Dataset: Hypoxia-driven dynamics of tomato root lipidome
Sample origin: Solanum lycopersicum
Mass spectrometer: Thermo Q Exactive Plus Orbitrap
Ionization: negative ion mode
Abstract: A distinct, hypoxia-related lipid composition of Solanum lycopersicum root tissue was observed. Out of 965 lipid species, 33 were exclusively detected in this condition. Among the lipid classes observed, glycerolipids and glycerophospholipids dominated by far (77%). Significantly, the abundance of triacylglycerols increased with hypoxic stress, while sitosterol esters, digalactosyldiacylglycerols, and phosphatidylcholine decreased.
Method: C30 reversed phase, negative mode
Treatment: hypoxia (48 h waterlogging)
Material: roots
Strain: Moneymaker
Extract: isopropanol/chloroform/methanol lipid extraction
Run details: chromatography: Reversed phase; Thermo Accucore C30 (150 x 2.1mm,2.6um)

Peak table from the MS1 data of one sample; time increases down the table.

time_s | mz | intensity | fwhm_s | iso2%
1795 | 182.861 | 9.7e4 | 160 | -
1796 | 112.980 | 1.9e5 | 17 | -
1796 | 216.848 | 1.6e5 | 165 | -
1799 | 212.845 | 1.2e5 | 60 | -
1799 | 893.870 | 9.5e4 | 5 | -
1805 | 113.987 | 5.6e5 | 5 | -
1808 | 907.885 | 5.3e5 | 5 | 24
1808 | 113.023 | 2.2e5 | 8 | -
1810 | 112.945 | 2.0e5 | 14 | -
1811 | 208.848 | 5.6e5 | 163 | -
1811 | 214.851 | 4.3e5 | 166 | -
1811 | 214.846 | 3.7e5 | 163 | -
1811 | 211.850 | 3.5e5 | 163 | -
1811 | 180.859 | 2.6e5 | 140 | -
1811 | 227.981 | 2.5e5 | 633 | -
1811 | 146.965 | 2.0e5 | 57 | -
1811 | 112.980 | 1.8e5 | 22 | -
1811 | 178.858 | 1.6e5 | 130 | -
1811 | 174.860 | 1.5e5 | 133 | -
1811 | 182.856 | 8.5e4 | 119 | -
1811 | 196.854 | 7.6e4 | 86 | -
1813 | 177.859 | 1.8e5 | 146 | -
1813 | 299.919 | 1.7e5 | 223 | -
1813 | 137.023 | 9.1e4 | 313 | -
1818 | 211.846 | 9.9e4 | 150 | -
1819 | 213.846 | 1.4e5 | 162 | -
1820 | 112.980 | 2.0e5 | 25 | -
1820 | 165.018 | 7.7e4 | 187 | -
1824 | 212.845 | 1.2e5 | 112 | -
1825 | 145.049 | 2.2e5 | 29 | -
1829 | 112.944 | 1.5e5 | 8 | -
1830 | 176.858 | 1.1e5 | 140 | -
1831 | 201.801 | 2.2e5 | 85 | -
1831 | 103.039 | 1.7e5 | 118 | -
1831 | 179.839 | 1.3e5 | 96 | -
1835 | 100.932 | 5.5e5 | 8 | -
1835 | 112.946 | 1.6e5 | 10 | -
1835 | 181.837 | 1.3e5 | 97 | -
1839 | 117.935 | 3.0e5 | 63 | -
1839 | 113.023 | 2.2e5 | 29 | -
1840 | 112.980 | 2.0e5 | 15 | -
1840 | 139.006 | 6.9e4 | 579 | -
1842 | 112.945 | 1.6e5 | 9 | -
1844 | 241.758 | 1.0e5 | 71 | -
1846 | 112.981 | 1.5e5 | 8 | -
1849 | 112.980 | 1.9e5 | 13 | -
1850 | 193.815 | 1.0e5 | 86 | -
1851 | 121.028 | 2.2e5 | 643 | -
1855 | 273.827 | 2.2e5 | 131 | -
1855 | 275.824 | 2.1e5 | 132 | -
1855 | 277.821 | 7.3e4 | 92 | -
1856 | 116.919 | 3.4e5 | 68 | -
1857 | 112.946 | 1.9e5 | 17 | -
1858 | 113.987 | 6.2e5 | 9 | -
1858 | 117.935 | 3.6e5 | 20 | -
1858 | 112.980 | 1.9e5 | 21 | -
1866 | 113.022 | 1.9e5 | 11 | -
1867 | 138.018 | 2.0e5 | 649 | -
1867 | 131.034 | 1.1e5 | 465 | -
1869 | 162.019 | 9.3e4 | 574 | -
1871 | 117.935 | 4.3e5 | 9 | -
1872 | 112.980 | 2.2e5 | 34 | -
1875 | 321.814 | 2.4e5 | 137 | -
1875 | 112.988 | 1.9e5 | 114 | -
1877 | 319.817 | 2.4e5 | 147 | -
1877 | 113.024 | 1.6e5 | 10 | -
1882 | 122.023 | 7.1e4 | 714 | -
1883 | 137.023 | 1.0e5 | 291 | -
1883 | 150.888 | 7.7e4 | 93 | -
1890 | 112.945 | 1.9e5 | 15 | -
1896 | 323.811 | 8.6e4 | 103 | -
1897 | 117.935 | 5.3e5 | 33 | -
1897 | 335.856 | 1.0e5 | 196 | -
1899 | 284.867 | 3.2e5 | 607 | -
1899 | 232.986 | 1.4e5 | 246 | -
1899 | 338.857 | 9.5e4 | 178 | -
1900 | 288.865 | 3.8e5 | 599 | -
1900 | 292.868 | 2.3e5 | 595 | -
1901 | 333.856 | 1.5e5 | 145 | -
1903 | 287.866 | 3.6e5 | 557 | -
1903 | 113.024 | 2.0e5 | 17 | -
1903 | 112.980 | 1.8e5 | 23 | -
1903 | 332.855 | 9.3e4 | 146 | -
1904 | 289.866 | 2.1e5 | 610 | -
1904 | 117.918 | 1.3e5 | 73 | -
1905 | 116.919 | 5.1e5 | 29 | -
1905 | 112.946 | 2.1e5 | 24 | -
1907 | 100.945 | 1.1e5 | 264 | -
1911 | 117.935 | 5.6e5 | 9 | -
1915 | 112.980 | 1.8e5 | 31 | -
1919 | 286.865 | 2.2e5 | 577 | -
1919 | 334.855 | 1.6e5 | 184 | -
1919 | 112.944 | 1.4e5 | 15 | -
1919 | 207.050 | 1.3e5 | 6 | -
1919 | 145.930 | 7.4e4 | 189 | -
1920 | 113.023 | 2.4e5 | 16 | -
1920 | 189.920 | 1.1e5 | 240 | -
1923 | 116.920 | 4.3e5 | 9 | -
1927 | 114.933 | 2.1e5 | 109 | -
1929 | 117.918 | 1.5e5 | 64 | -
1937 | 112.944 | 1.7e5 | 6 | -
1937 | 100.924 | 1.5e5 | 104 | -
1942 | 116.919 | 5.2e5 | 10 | -
1945 | 290.866 | 5.4e5 | 596 | -
1945 | 133.922 | 2.3e5 | 90 | -
1945 | 258.876 | 7.7e4 | 347 | -
1945 | 368.961 | 6.9e4 | 344 | -
1947 | 146.920 | 1.1e5 | 161 | -
1948 | 160.917 | 3.3e5 | 306 | -
1948 | 113.023 | 2.4e5 | 31 | -
1948 | 336.855 | 2.2e5 | 241 | -
1948 | 112.980 | 1.9e5 | 21 | -
1954 | 113.024 | 1.8e5 | 17 | -
1955 | 113.987 | 6.2e5 | 5 | -
1955 | 228.905 | 4.2e5 | 385 | -
1955 | 100.924 | 1.8e5 | 143 | -
1957 | 112.980 | 2.0e5 | 24 | -
1957 | 280.898 | 1.6e5 | 398 | -
1957 | 200.858 | 7.7e4 | 84 | -
1958 | 160.978 | 8.5e4 | 149 | -
1959 | 112.945 | 2.0e5 | 15 | -
1959 | 348.886 | 1.0e5 | 223 | -
1962 | 117.935 | 5.9e5 | 57 | -
1963 | 116.919 | 5.6e5 | 32 | -
1963 | 117.927 | 5.3e5 | 215 | -
1963 | 113.925 | 2.4e5 | 220 | -
1963 | 258.901 | 1.8e5 | 146 | -
1963 | 214.909 | 8.1e4 | 200 | -
1965 | 118.925 | 1.4e5 | 253 | -
1965 | 527.873 | 6.8e4 | 146 | -
1966 | 133.922 | 2.2e5 | 46 | -
1971 | 101.932 | 1.6e5 | 215 | -
1972 | 145.922 | 4.3e5 | 211 | -
1974 | 112.980 | 2.1e5 | 31 | -
1974 | 210.916 | 1.5e5 | 270 | -
1974 | 119.106 | 1.0e5 | 646 | -
1978 | 117.935 | 5.5e5 | 24 | -
1978 | 112.980 | 2.2e5 | 27 | -
1978 | 160.892 | 7.7e4 | 81 | -
1978 | 185.081 | 7.2e4 | 249 | -
1980 | 113.023 | 2.5e5 | 22 | -
1987 | 113.023 | 2.4e5 | 11 | -
1991 | 112.946 | 2.0e5 | 9 | -
1993 | 150.888 | 9.0e4 | 36 | -
1995 | 113.023 | 2.1e5 | 9 | -
1995 | 112.944 | 1.8e5 | 7 | -
2002 | 112.980 | 2.1e5 | 26 | -
2002 | 112.946 | 2.1e5 | 8 | -
2008 | 112.945 | 2.1e5 | 8 | -
2008 | 133.922 | 1.9e5 | 31 | -
2009 | 113.023 | 2.4e5 | 21 | -
2015 | 112.980 | 2.3e5 | 31 | -
2017 | 113.024 | 2.5e5 | 22 | -
2026 | 158.990 | 1.0e5 | 382 | -
2035 | 112.980 | 2.4e5 | 27 | -
2037 | 112.945 | 2.3e5 | 5 | -
2037 | 112.980 | 2.1e5 | 34 | -
2039 | 300.068 | 9.7e4 | 469 | -
2041 | 117.935 | 4.6e5 | 90 | -
2041 | 112.946 | 2.2e5 | 11 | -
2041 | 129.018 | 8.6e4 | 1150 | -
2048 | 113.023 | 2.3e5 | 5 | -
2052 | 112.945 | 2.1e5 | 9 | -
2054 | 113.024 | 2.6e5 | 12 | -
2054 | 150.888 | 8.4e4 | 55 | -
2057 | 133.922 | 1.7e5 | 151 | -
2059 | 112.946 | 2.0e5 | 11 | -
2061 | 116.919 | 4.2e5 | 9 | -
2066 | 112.945 | 2.2e5 | 5 | -
2067 | 112.980 | 2.3e5 | 20 | -
2068 | 113.023 | 2.5e5 | 15 | -
2072 | 116.919 | 4.3e5 | 27 | -
2072 | 112.946 | 2.1e5 | 12 | -
2073 | 113.023 | 2.6e5 | 11 | -
2075 | 117.927 | 3.8e5 | 37 | -
2076 | 112.980 | 2.2e5 | 19 | -
2077 | 114.988 | 1.7e5 | 347 | -
2082 | 112.945 | 2.2e5 | 8 | -
2085 | 113.024 | 2.3e5 | 7 | -
2085 | 112.946 | 2.1e5 | 11 | -
2085 | 150.888 | 6.8e4 | 16 | -
2086 | 194.081 | 1.8e5 | 793 | -
2094 | 112.980 | 2.2e5 | 11 | -
2094 | 113.022 | 1.4e5 | 14 | -
2094 | 100.924 | 1.3e5 | 104 | -
2095 | 116.919 | 3.8e5 | 9 | -
2095 | 112.945 | 2.3e5 | 13 | -
2098 | 113.023 | 2.7e5 | 22 | -
2098 | 112.980 | 2.2e5 | 22 | -
2099 | 117.927 | 3.4e5 | 21 | -
2115 | 112.980 | 2.2e5 | 26 | -
2118 | 116.919 | 3.6e5 | 19 | -
2121 | 113.023 | 2.7e5 | 18 | -
2129 | 112.945 | 2.0e5 | 4 | -
2131 | 112.980 | 2.3e5 | 31 | -
2134 | 116.919 | 3.1e5 | 6 | -
2135 | 113.023 | 2.5e5 | 12 | -
2139 | 117.935 | 3.1e5 | 9 | -
2144 | 116.919 | 3.0e5 | 10 | -
2144 | 112.945 | 2.3e5 | 9 | -
